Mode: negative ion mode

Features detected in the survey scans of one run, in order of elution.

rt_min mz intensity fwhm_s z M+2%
17.90 124.895 4.5e1 3 - -
17.90 123.906 3.4e1 4 - -
17.90 663.602 3.0e1 4 - -
17.90 245.807 2.9e1 6 - -
17.91 560.697 6.1e1 6 - -
17.91 182.901 3.6e1 6 - -
17.91 831.526 3.0e1 4 - -
17.91 255.840 3.0e1 4 - -
17.91 693.585 2.8e1 4 - -
17.91 388.799 2.6e1 5 - -
17.91 146.884 2.4e1 9 - -
17.92 521.729 6.9e1 8 - -
17.92 582.707 4.8e1 7 - -
17.92 332.804 3.5e1 4 - -
17.92 135.905 3.2e1 5 - -
17.92 230.876 3.0e1 3 - -
17.92 558.696 3.0e1 6 - -
17.92 665.612 2.7e1 4 - -
17.93 572.704 4.5e1 9 - -
17.93 112.988 3.7e1 3 - -
17.93 753.587 3.2e1 4 - -
17.93 704.616 3.0e1 7 - -
17.94 539.716 5.1e1 5 - -
17.94 845.548 4.3e1 5 - -
17.94 378.787 4.2e1 5 - -
17.94 675.633 3.5e1 7 - -
17.94 504.712 3.2e1 4 - -
17.94 905.490 3.1e1 4 - -
17.94 534.722 2.4e1 5 - -
17.94 609.670 5.9e1 6 - -
17.94 804.577 4.8e1 13 - -
17.94 253.843 4.7e1 6 - -
17.94 775.578 4.2e1 4 - -
17.94 669.644 3.8e1 4 - -
17.94 375.796 3.7e1 7 - -
17.94 162.935 2.6e1 8 - -
17.94 134.872 2.3e1 4 - -
17.94 950.482 2.3e1 7 - -
17.95 759.578 6.9e1 4 - -
17.95 566.714 6.7e1 7 - -
17.95 687.647 6.5e1 9 - -
17.95 718.626 4.5e1 6 - -
17.95 771.588 4.2e1 7 - -
17.95 626.667 4.1e1 4 - -
17.95 562.710 3.8e1 5 - -
17.95 601.689 3.7e1 6 - -
17.95 362.797 3.5e1 9 - -
17.95 786.574 3.4e1 4 - -
17.95 817.565 3.1e1 4 - -
17.95 186.885 3.0e1 6 - -
17.95 732.637 2.9e1 5 - -
17.95 610.662 2.8e1 4 - -
17.95 794.529 2.8e1 3 - -
17.95 778.538 2.1e1 3 - -
17.95 856.529 2.0e1 9 - -
17.96 364.804 6.7e1 14 - -
17.96 568.718 6.3e1 10 - -
17.96 145.935 6.3e1 14 - -
17.96 802.558 4.0e1 7 - -
17.96 742.576 3.5e1 6 - -
17.96 667.654 2.7e1 4 - -
17.96 661.622 2.0e1 5 - -
17.97 658.659 7.3e1 6 - -
17.97 683.649 5.5e1 6 - -
17.97 533.719 4.2e1 3 - -
17.97 335.800 3.7e1 6 - -
17.97 219.877 3.2e1 7 - -
17.97 538.717 3.1e1 6 - -
17.97 529.709 3.0e1 5 - -
17.97 326.837 2.9e1 9 - -
17.97 207.834 2.5e1 4 - -
17.97 665.627 2.1e1 5 - -
17.98 788.570 5.1e1 8 - -
17.98 363.798 3.8e1 9 - -
17.98 672.652 3.0e1 4 - -
17.99 656.727 4.0e1 7 - -
17.99 533.727 3.6e1 3 - -
17.99 542.717 3.3e1 6 - -
17.99 493.725 3.0e1 4 - -
17.99 230.878 2.5e1 4 - -
18.00 554.720 5.5e1 8 - -
18.00 435.732 4.6e1 13 - -
18.00 599.701 4.5e1 4 - -
18.00 833.562 3.7e1 4 - -
18.00 639.665 2.6e1 3 - -
18.00 380.792 2.6e1 6 - -
18.00 274.861 1.9e1 7 - -
18.00 734.583 1.6e1 5 - -
18.00 408.782 6.5e1 8 - -
18.00 379.794 6.1e1 4 - -
18.00 435.724 4.4e1 7 - -
18.00 786.579 2.6e1 3 - -
18.00 617.704 2.3e1 6 - -
18.00 418.797 2.1e1 4 - -
18.01 640.649 3.7e1 7 - -
18.01 130.892 2.4e1 11 - -
18.01 482.799 2.3e1 6 - -
18.01 845.542 2.2e1 3 - -
18.01 206.981 2.0e1 3 - -
18.01 827.524 2.0e1 3 - -
18.02 703.635 4.9e1 11 - -
18.02 673.636 4.5e1 7 - -
18.02 523.720 4.4e1 7 - -
18.02 714.627 4.2e1 7 - -
18.02 755.587 4.2e1 6 - -
18.02 130.896 2.4e1 7 - -
18.02 230.873 2.0e1 4 - -
18.02 740.588 1.9e1 6 - -
18.03 424.786 6.8e1 5 - -
18.03 626.662 3.7e1 4 - -
18.03 572.714 3.6e1 4 - -
18.03 494.722 3.3e1 14 - -
18.03 305.866 2.5e1 6 - -
18.03 478.718 2.2e1 5 - -
18.03 636.644 1.7e1 4 - -
18.03 623.638 1.7e1 3 - -
18.03 686.629 1.5e1 3 - -
18.04 332.801 2.7e1 11 - -
18.04 306.801 1.8e1 3 - -
18.04 936.501 1.7e1 3 - -
18.04 215.873 1.6e1 5 - -
18.04 746.585 1.6e1 5 - -
18.04 288.806 1.3e1 3 - -
18.05 669.650 3.4e1 7 - -
18.05 452.743 3.2e1 8 - -
18.05 261.871 2.7e1 4 - -
18.05 183.018 1.9e1 4 - -
18.05 798.552 1.9e1 6 - -
18.05 100.955 1.7e1 12 - -
18.05 484.797 1.3e1 4 - -
18.05 702.659 9.1e0 3 - -
18.05 605.672 2.7e1 2 - -
18.05 377.799 2.3e1 5 - -
18.05 543.724 2.1e1 2 - -
18.05 526.732 1.6e1 5 - -
18.05 117.936 1.6e1 4 - -
18.05 318.800 1.3e1 4 - -
18.06 642.647 4.8e1 4 - -
18.06 726.595 3.2e1 3 - -
18.06 497.723 2.4e1 6 - -
18.06 758.590 1.9e1 3 - -
18.06 817.557 1.7e1 5 - -
18.06 944.464 1.6e1 4 - -
18.06 105.941 1.4e1 5 - -
18.07 535.715 2.2e1 5 - -
18.07 874.541 1.3e1 5 - -
18.07 387.800 1.2e1 5 - -
18.08 660.694 1.8e1 7 - -
18.08 101.945 1.6e1 3 - -
18.08 616.700 1.5e1 5 - -
18.08 646.666 1.5e1 6 - -
18.08 100.936 1.4e1 4 - -
18.08 558.701 1.4e1 4 - -
18.09 717.633 2.2e1 6 - -
18.09 732.629 1.5e1 3 - -
18.09 406.789 1.5e1 6 - -
18.09 118.948 1.4e1 3 - -
18.09 742.584 1.4e1 4 - -
18.09 470.792 1.3e1 6 - -
18.10 496.719 5.1e1 4 - -
18.10 129.883 2.3e1 8 - -
18.10 456.758 2.1e1 6 - -
18.10 576.654 1.6e1 4 - -
18.10 410.774 8.7e0 5 - -
18.11 537.728 3.1e1 6 - -
18.11 691.616 1.3e1 4 - -
18.11 306.789 6.1e0 7 - -
18.11 480.729 4.2e1 3 - -
18.11 379.795 3.3e1 7 - -
18.11 566.729 2.1e1 7 - -
18.11 172.875 1.9e1 7 - -
18.11 672.656 1.2e1 4 - -
18.12 667.661 1.6e1 7 - -
18.13 675.633 1.5e1 6 - -
18.13 215.870 1.5e1 7 - -
18.13 804.555 1.2e1 4 - -
18.13 497.733 1.1e1 4 - -
18.14 687.630 2.2e1 4 - -
18.14 117.939 1.4e1 15 - -
18.14 365.814 1.1e1 5 - -
18.14 557.668 1.0e1 5 - -
18.14 711.612 5.1e0 4 - -
18.15 703.631 1.6e1 4 - -
18.15 455.775 1.3e1 4 - -
18.15 234.913 1.0e1 4 - -
18.16 152.894 2.1e1 5 - -
18.16 144.943 1.5e1 3 - -
18.16 683.660 1.4e1 4 - -
18.16 730.580 1.6e1 3 - -
18.16 722.607 1.5e1 4 - -
18.16 172.880 1.3e1 5 - -
18.18 145.934 3.1e1 8 - -
18.18 687.647 2.4e1 3 - -
18.18 171.885 1.3e1 4 - -
18.18 509.727 1.1e1 5 - -
18.18 117.935 1.1e1 4 - -
18.19 642.659 2.1e1 4 - -
18.19 616.697 9.1e0 4 - -
18.19 484.807 8.1e0 6 - -
18.19 430.791 6.1e0 5 - -
